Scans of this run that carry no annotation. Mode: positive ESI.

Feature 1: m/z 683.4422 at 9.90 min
strong (>30%): 141.932 255.086 277.206 301.168 349.193 429.228 614.341 617.428 619.443 681.402

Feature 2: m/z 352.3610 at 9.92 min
strong (>30%): 171.156 179.038 216.923 227.209 249.104 265.149 313.304 331.195 350.203 350.261

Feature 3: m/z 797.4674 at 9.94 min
strong (>30%): 761.475 762.483
medium (5-30%): 226.945 266.969 477.244 491.285 617.557 727.467 763.478 795.516

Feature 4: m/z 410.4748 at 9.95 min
strong (>30%): 101.024 107.092 134.095 162.069 167.148 185.012 213.225 283.118 394.407 407.195

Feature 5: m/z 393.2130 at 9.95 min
strong (>30%): 393.207
medium (5-30%): 120.984 149.018 158.968 204.106 316.294 329.234 372.770 391.182 391.277

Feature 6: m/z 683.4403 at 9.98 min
strong (>30%): 683.434
medium (5-30%): 108.091 186.132 320.863 402.316 447.356 615.438 617.439 618.430 681.416

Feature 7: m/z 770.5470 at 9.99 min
strong (>30%): 226.954 566.906 594.504 770.540
medium (5-30%): 284.894 401.312 430.918 479.226 595.508 768.579

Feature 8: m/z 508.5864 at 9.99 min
strong (>30%): 165.012 226.949 257.910 270.307 277.926 319.133 371.727 396.010 441.324 506.287

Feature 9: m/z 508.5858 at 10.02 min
strong (>30%): 508.580
medium (5-30%): 221.010 255.147 265.961 269.170 325.063 371.831 376.208 431.368 506.558

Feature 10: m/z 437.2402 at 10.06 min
strong (>30%): 437.236
medium (5-30%): 193.127 233.035 254.271 300.965 301.172 326.904 394.267 426.986 435.177

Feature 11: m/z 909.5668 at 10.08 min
strong (>30%): 909.556
medium (5-30%): 226.951 430.915 631.327 632.330 634.880 747.488
weak (<5%): 523.610 748.499 803.793

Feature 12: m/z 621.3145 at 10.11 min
strong (>30%): 561.284 621.306
medium (5-30%): 150.125 226.948 461.241 533.256 562.287 593.276 618.428 619.399

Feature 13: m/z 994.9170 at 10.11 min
strong (>30%): 522.596 523.603
medium (5-30%): 226.949 473.320 524.600 994.909
weak (<5%): 417.252 519.373 520.582 719.859

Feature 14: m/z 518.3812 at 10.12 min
strong (>30%): 305.129 361.190 417.254 473.316 474.320
medium (5-30%): 249.063 270.311 294.757 362.195 485.276

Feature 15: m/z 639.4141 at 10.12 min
strong (>30%): 637.415 639.406
medium (5-30%): 339.183 341.206 356.246 413.310 479.381 569.311 570.315 637.426

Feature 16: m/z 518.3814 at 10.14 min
strong (>30%): 305.130 361.192 473.321 474.324
medium (5-30%): 226.951 362.200 363.213 451.376 475.326 518.374

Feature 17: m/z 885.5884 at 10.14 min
strong (>30%): 413.268 494.566 495.301 496.305
medium (5-30%): 410.473 414.268 430.911 495.571 496.578 497.307

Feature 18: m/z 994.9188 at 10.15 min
strong (>30%): 522.597 523.598
medium (5-30%): 226.949 276.270 465.206 518.385 522.697 524.597 653.225 992.607

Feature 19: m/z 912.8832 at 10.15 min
strong (>30%): 522.599 523.599
medium (5-30%): 523.430 524.606
weak (<5%): 413.267 521.584 742.549 807.513 909.547 910.636

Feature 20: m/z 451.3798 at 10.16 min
strong (>30%): 413.267 451.374
medium (5-30%): 133.097 184.886 199.097 212.086 235.132 342.222 414.265 449.325

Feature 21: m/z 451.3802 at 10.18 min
strong (>30%): 451.375
medium (5-30%): 381.274 413.264
weak (<5%): 250.835 311.918 377.300 382.113 383.282 414.265 449.351

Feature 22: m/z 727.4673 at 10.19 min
strong (>30%): 727.457
medium (5-30%): 178.995 337.166 513.345 524.821 533.378 629.372 662.385 723.490 725.458

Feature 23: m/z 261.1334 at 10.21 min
strong (>30%): 261.130
medium (5-30%): 60.901 90.977 109.068 163.142 179.875 208.099 258.105 259.113 259.282

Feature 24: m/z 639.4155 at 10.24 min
strong (>30%): 639.413
medium (5-30%): 256.156 332.219 379.311 508.044 569.279 608.377 621.734 636.558 637.445

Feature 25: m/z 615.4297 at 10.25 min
strong (>30%): 615.424
medium (5-30%): 359.220 613.339 613.406 613.449
weak (<5%): 137.060 269.154 357.194 480.239 604.911

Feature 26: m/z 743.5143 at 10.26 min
strong (>30%): 743.505
medium (5-30%): 200.952 226.954 285.243 329.222 524.844 590.372 740.527 741.436 741.505

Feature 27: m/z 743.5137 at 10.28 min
strong (>30%): 743.506
medium (5-30%): 285.236 319.187 430.908 469.926 564.494 740.528 741.407 741.486 741.538

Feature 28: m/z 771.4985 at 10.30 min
strong (>30%): 226.953 771.492
medium (5-30%): 158.962 244.178 427.272 497.409 498.907 587.458 767.549 769.525

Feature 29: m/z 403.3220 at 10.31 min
strong (>30%): 403.317
medium (5-30%): 61.004 128.961 129.988 149.024 265.970 337.133 381.263 387.314 401.301

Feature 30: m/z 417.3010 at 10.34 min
strong (>30%): 417.296
medium (5-30%): 226.951 229.107 302.133 348.294 348.989 349.178 384.706 415.312 415.705

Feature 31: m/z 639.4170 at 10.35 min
strong (>30%): 639.410
medium (5-30%): 164.918 197.969 226.949 437.208 569.314 636.425 636.503 637.395 637.442

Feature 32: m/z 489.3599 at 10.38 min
strong (>30%): 489.354
medium (5-30%): 122.100 279.190 319.134 352.895 409.874 486.502 487.315 487.345
weak (<5%): 175.012

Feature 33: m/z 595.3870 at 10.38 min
strong (>30%): 595.378
medium (5-30%): 125.146 151.110 226.950 284.293 375.205 388.864 456.836 525.286 592.436

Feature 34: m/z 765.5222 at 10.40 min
strong (>30%): 158.960 226.949 282.292 362.921 469.280 550.515 566.887 586.536 702.851 763.482

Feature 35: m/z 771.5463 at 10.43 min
strong (>30%): 226.949 362.924 430.905 498.897 566.886
medium (5-30%): 158.961 215.136 634.884 767.512 769.536

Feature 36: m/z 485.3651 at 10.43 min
strong (>30%): 485.358
medium (5-30%): 131.086 155.151 173.082 348.307 418.167 443.294 483.301 483.374 483.536

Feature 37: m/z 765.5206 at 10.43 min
strong (>30%): 175.958 188.151 226.950 430.912 469.273 470.282 498.898 537.314 762.575 763.179

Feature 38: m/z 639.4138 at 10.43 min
strong (>30%): 639.405
medium (5-30%): 153.122 226.946 285.141 310.312 569.328 636.320 636.472 637.341 637.467

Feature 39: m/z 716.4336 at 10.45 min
strong (>30%): 226.954 253.134 280.196 306.904 339.141 443.241 511.361 711.224 712.433 713.386

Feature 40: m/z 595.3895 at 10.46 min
strong (>30%): 226.948 260.952 340.360 456.837 507.512 525.290 526.288 575.425 592.457 593.339

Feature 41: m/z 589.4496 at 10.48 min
strong (>30%): 589.442
medium (5-30%): 129.986 184.887 361.230 433.342 519.369 524.855 586.453 587.417 587.472

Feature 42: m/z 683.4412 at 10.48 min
strong (>30%): 683.433
medium (5-30%): 109.104 262.888 268.175 346.106 357.205 396.284 613.341 615.422 681.408

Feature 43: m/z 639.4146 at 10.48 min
strong (>30%): 639.409
medium (5-30%): 147.076 151.118 226.952 287.115 312.336 565.141 569.315 570.322 637.302

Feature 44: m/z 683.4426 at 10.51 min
strong (>30%): 683.434
medium (5-30%): 359.218 388.846 412.901 430.907 615.419 616.426 663.537 679.843 681.450

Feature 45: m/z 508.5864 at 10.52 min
strong (>30%): 158.959 226.951 270.319 306.896 327.215 438.236 441.296 505.326 506.294 506.561

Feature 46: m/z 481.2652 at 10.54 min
strong (>30%): 157.119 164.057 168.068 173.006 201.051 322.344 441.290 442.300 478.355 479.363

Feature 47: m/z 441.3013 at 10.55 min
strong (>30%): 441.295
medium (5-30%): 110.016 175.018 232.090 277.207 372.184 401.366 438.236 439.242 439.295

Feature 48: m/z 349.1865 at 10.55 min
strong (>30%): 349.182
medium (5-30%): 146.866 181.089 226.955 265.963 281.131 281.903 310.282 347.175 347.251

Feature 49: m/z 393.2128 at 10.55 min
strong (>30%): 393.210
medium (5-30%): 128.953 145.099 158.969 189.025 226.940 252.866 309.091 390.277 391.201

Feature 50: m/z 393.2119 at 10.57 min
strong (>30%): 393.208
medium (5-30%): 129.990 168.146 226.952 240.889 257.077 310.314 333.050 357.349 391.184

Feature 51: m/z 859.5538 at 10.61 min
strong (>30%): 441.295
medium (5-30%): 226.949 320.860 415.111 442.299 443.307 522.595 523.595 793.572 857.474

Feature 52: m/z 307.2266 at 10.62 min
strong (>30%): 305.156 307.222
weak (<5%): 122.143 151.162 195.852 239.146 265.068 305.089 305.240 305.289

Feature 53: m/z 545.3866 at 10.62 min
strong (>30%): 545.380
medium (5-30%): 106.963 321.246 345.159 487.335 503.322 541.805 543.380 543.398 543.454

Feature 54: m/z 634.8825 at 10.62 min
strong (>30%): 226.950 362.924 430.908
medium (5-30%): 126.065 158.963 343.226 498.894 559.567 570.315 631.467

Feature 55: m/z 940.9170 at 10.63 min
strong (>30%): 522.596 523.602
medium (5-30%): 226.949 362.911 498.900 509.588 520.572 524.601 635.866 702.879

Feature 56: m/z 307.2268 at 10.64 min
strong (>30%): 305.157 307.224
medium (5-30%): 305.215
weak (<5%): 117.035 119.085 136.117 172.092 237.779 272.883 293.177

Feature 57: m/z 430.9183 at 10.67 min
strong (>30%): 226.951 429.324
medium (5-30%): 90.975 158.962 184.890 227.953 335.972 346.141 415.248 428.247

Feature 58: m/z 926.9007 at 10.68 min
strong (>30%): 508.579 509.584
medium (5-30%): 158.958 203.178 226.947 265.963 515.886 522.593 523.591 592.834

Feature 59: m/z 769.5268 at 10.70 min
strong (>30%): 226.950 498.893 769.520
medium (5-30%): 158.962 238.912 430.908 566.884 590.862 766.526 767.512

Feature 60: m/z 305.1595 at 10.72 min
strong (>30%): 305.155
medium (5-30%): 301.123
weak (<5%): 101.999 144.143 189.169 208.176 229.800 275.228 303.104 303.136

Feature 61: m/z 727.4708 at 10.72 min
strong (>30%): 307.221 308.235 441.291 442.299 685.433
medium (5-30%): 158.965 226.950 252.873 524.818 725.483

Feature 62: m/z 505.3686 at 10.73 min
strong (>30%): 184.887 275.155 437.234 438.231 441.290 505.363
medium (5-30%): 214.096 267.175 320.885 369.156

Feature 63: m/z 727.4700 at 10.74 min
strong (>30%): 307.223 441.293 727.460
medium (5-30%): 320.862 391.293 592.797 685.447 686.442 687.450 706.792

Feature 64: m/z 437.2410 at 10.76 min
strong (>30%): 437.235
medium (5-30%): 252.876 301.173 320.863 371.163 400.755 434.126 434.359 435.228 435.362

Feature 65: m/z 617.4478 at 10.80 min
strong (>30%): 361.237 617.439
medium (5-30%): 278.135 362.241 614.344 614.449 615.339 615.409 615.469 615.581

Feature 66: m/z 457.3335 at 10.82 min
strong (>30%): 457.329
medium (5-30%): 260.795 275.893 330.179 389.306 393.200 411.362 455.272 455.306 455.347

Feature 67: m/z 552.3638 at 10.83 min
strong (>30%): 211.214 226.947 282.310 481.260 506.319 507.328 550.627 552.364
medium (5-30%): 123.091 550.388

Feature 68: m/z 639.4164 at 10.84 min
strong (>30%): 135.120 226.949 230.935 241.111 362.922 382.720 432.935 435.934 570.351 637.408

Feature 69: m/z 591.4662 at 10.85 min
strong (>30%): 164.921 184.889 388.854 525.282 588.439 589.440
medium (5-30%): 129.990 251.206 291.224 347.172

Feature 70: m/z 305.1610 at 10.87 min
strong (>30%): 97.102 124.121 129.981 189.155 190.098 233.039 237.150 303.100 303.136 303.202

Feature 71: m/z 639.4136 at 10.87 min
strong (>30%): 639.407
medium (5-30%): 226.946 339.141 438.159 520.356 534.288 569.315 636.413 637.376 637.428

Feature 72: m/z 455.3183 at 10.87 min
strong (>30%): 455.312
medium (5-30%): 235.216 313.134 322.859 391.814 413.261 415.305 453.197 453.248 453.336

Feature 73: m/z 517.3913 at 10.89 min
strong (>30%): 177.088 239.088 517.385
medium (5-30%): 107.046 227.015 240.089 242.925 307.187 441.293 515.307

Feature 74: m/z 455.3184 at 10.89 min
strong (>30%): 175.015 229.064 289.083 315.146 384.295 385.150 395.025 452.385 452.482 453.293

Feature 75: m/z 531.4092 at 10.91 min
strong (>30%): 531.403
weak (<5%): 279.192 529.814

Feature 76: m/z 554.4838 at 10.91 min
strong (>30%): 477.394 554.478
medium (5-30%): 207.174 225.216 235.208 279.189 478.398 551.355 551.626 552.361

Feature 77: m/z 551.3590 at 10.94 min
strong (>30%): 551.353
medium (5-30%): 142.939 213.002 477.390 478.400 481.261 511.278 549.256 549.328 549.375

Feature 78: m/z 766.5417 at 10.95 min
strong (>30%): 158.959 226.951 247.200 498.904 766.540
medium (5-30%): 108.083 294.940 362.927 403.923 632.466

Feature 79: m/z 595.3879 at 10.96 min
strong (>30%): 595.379
medium (5-30%): 64.974 184.888 278.280 320.858 390.248 494.556 511.280 525.287 593.408

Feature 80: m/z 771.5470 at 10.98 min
strong (>30%): 771.538
weak (<5%): 158.962 226.951 362.925 430.913 498.897 566.884 634.870 702.874 769.522

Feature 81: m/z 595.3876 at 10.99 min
strong (>30%): 595.380
medium (5-30%): 161.045 226.955 254.282 331.169 362.918 493.548 525.285 592.461 593.430

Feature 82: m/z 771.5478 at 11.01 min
strong (>30%): 771.536
medium (5-30%): 226.951 362.924 430.912 498.898 566.891
weak (<5%): 158.964 499.905 634.876 733.553

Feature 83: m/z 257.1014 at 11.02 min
strong (>30%): 257.100
medium (5-30%): 147.115 196.134 212.141 214.160 255.127

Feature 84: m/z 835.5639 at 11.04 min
strong (>30%): 226.951 835.554
medium (5-30%): 270.974 362.922 566.890 579.300 702.860 770.860 771.489 809.519

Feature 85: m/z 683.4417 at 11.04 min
strong (>30%): 683.433
medium (5-30%): 184.882 226.953 359.213 529.006 618.392 679.476 680.453 681.467 681.508

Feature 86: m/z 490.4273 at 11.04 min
strong (>30%): 490.421
medium (5-30%): 188.981 197.004 425.123 429.290 447.365 448.255 451.780 487.325 487.370

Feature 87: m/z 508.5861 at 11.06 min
strong (>30%): 508.580
weak (<5%): 226.949 256.263 256.296 270.313 371.171 437.234 441.295 506.392 506.553

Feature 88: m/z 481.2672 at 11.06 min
strong (>30%): 441.294
medium (5-30%): 122.094 141.165 255.296 256.302 268.302 313.332 345.920 447.080 461.302

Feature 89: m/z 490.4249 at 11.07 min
strong (>30%): 490.421
medium (5-30%): 158.969 207.144 226.951 270.322 347.291 428.256 459.342 487.312 488.422

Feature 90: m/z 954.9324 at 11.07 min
strong (>30%): 522.593
medium (5-30%): 158.960 173.085 226.950 362.926 438.497 523.596 524.589 566.893 768.614

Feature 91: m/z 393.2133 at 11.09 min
strong (>30%): 393.208
medium (5-30%): 220.870 226.949
weak (<5%): 158.963 184.892 231.021 284.803 390.179 390.359 391.237

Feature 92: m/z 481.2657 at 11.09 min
strong (>30%): 441.295 481.260
medium (5-30%): 203.113 226.951 254.289 289.081 407.411 433.333 442.303 479.383

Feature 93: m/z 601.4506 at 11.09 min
strong (>30%): 599.428 601.442
medium (5-30%): 158.964 177.115 226.950 291.199 347.216 362.921 514.292 598.448

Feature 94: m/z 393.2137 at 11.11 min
strong (>30%): 393.209
medium (5-30%): 158.966
weak (<5%): 195.129 197.128 221.054 226.953 240.831 285.869 391.115 391.254

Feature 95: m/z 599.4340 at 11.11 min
strong (>30%): 599.428
medium (5-30%): 118.073 226.952 279.189 343.208 362.936 430.925 596.385 596.620 597.384

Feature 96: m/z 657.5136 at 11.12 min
strong (>30%): 657.507
medium (5-30%): 109.004 122.095 129.986 610.513 632.423 654.468 655.407 655.460 655.500

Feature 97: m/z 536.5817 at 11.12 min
strong (>30%): 265.958 536.578
medium (5-30%): 123.117 158.956 226.956 279.089 284.294 289.106 470.371 533.385

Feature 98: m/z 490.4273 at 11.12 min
strong (>30%): 490.425
medium (5-30%): 211.067 235.144 242.283 285.927 310.900 352.901 380.343 433.380 488.440

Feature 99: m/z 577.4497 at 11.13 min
strong (>30%): 577.443
medium (5-30%): 575.419
weak (<5%): 205.902 226.950 289.217 321.241 440.944 441.286 536.574 575.371

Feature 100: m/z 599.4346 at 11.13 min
strong (>30%): 599.427
medium (5-30%): 226.950 235.205 277.212 279.195 281.241 362.928 492.557 537.447 596.387

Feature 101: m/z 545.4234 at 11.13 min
strong (>30%): 545.416
medium (5-30%): 133.083 158.968 222.117 275.195 363.155 481.262 482.276 509.371 543.342

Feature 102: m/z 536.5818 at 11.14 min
strong (>30%): 536.576
medium (5-30%): 158.965 226.951 233.101 265.961 284.295 455.300 456.306 534.419 534.591

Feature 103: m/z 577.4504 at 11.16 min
strong (>30%): 158.964 254.278 441.287 536.576 575.384 575.417
medium (5-30%): 186.904 305.253 325.974 574.412

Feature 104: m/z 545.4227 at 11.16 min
strong (>30%): 184.886 235.125 273.197 294.319 317.176 477.266 504.507 505.424 510.812 543.358

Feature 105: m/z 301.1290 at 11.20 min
strong (>30%): 301.126
medium (5-30%): 105.083 165.017 184.890 185.892 207.172 253.218 253.878 283.170 299.107

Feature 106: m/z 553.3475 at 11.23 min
strong (>30%): 497.276 498.280
medium (5-30%): 499.278 550.625 551.353 553.340
weak (<5%): 279.182 441.212 494.363 551.628

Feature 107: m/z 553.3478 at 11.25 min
strong (>30%): 497.279 498.281 551.354
medium (5-30%): 279.192 441.214 499.287 508.546 550.628 551.629 553.346

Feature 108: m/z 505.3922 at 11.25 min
strong (>30%): 505.385
medium (5-30%): 203.119 212.106 256.297 270.315 301.175 437.235 502.516 503.281 503.406

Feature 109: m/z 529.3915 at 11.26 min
strong (>30%): 529.384
medium (5-30%): 158.963 226.950 253.110 333.260 389.265 509.402 526.293 527.291 527.402

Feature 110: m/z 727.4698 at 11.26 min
strong (>30%): 686.441 727.462
medium (5-30%): 101.060 307.223 320.868 388.845 657.375 685.433 723.505 725.499

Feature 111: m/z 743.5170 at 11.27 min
strong (>30%): 743.509
medium (5-30%): 183.112 200.951 212.210 311.173 469.272 469.925 608.875 716.784 741.465

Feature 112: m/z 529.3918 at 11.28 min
strong (>30%): 158.961 226.951 526.292 529.385
medium (5-30%): 135.114 136.125 243.939 347.092 463.786 527.400

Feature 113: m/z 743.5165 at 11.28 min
strong (>30%): 743.510
medium (5-30%): 158.963 226.949 362.924 430.911 469.925 673.492 677.429 741.442 741.483

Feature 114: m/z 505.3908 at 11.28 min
strong (>30%): 162.999 184.890 256.301 437.234 505.388
medium (5-30%): 172.116 270.313 318.004 321.871 503.294

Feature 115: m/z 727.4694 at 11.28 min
strong (>30%): 727.460
medium (5-30%): 226.948 307.218 524.846 649.744 658.367 659.493 685.434 686.438 725.494

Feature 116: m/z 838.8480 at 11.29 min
strong (>30%): 226.951
medium (5-30%): 158.964 294.939 362.930 395.754 430.918 566.895 634.886 702.858 771.495

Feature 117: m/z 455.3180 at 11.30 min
strong (>30%): 182.116 226.998 314.246 451.309 452.376 453.309 453.372 453.431 453.481
medium (5-30%): 385.266

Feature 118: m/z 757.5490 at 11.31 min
strong (>30%): 108.104 161.151 200.991 250.221 418.428 475.402 542.515 693.631 755.616 755.728

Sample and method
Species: Cyanobacteria
Mass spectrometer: maXis
Preparation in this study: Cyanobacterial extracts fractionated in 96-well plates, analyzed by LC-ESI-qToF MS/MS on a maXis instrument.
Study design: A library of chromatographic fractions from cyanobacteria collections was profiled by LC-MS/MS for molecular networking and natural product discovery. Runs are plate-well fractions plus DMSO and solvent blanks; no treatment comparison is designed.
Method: LC-ESI-qToF MS/MS, maXis
Project: Cyanobacteria
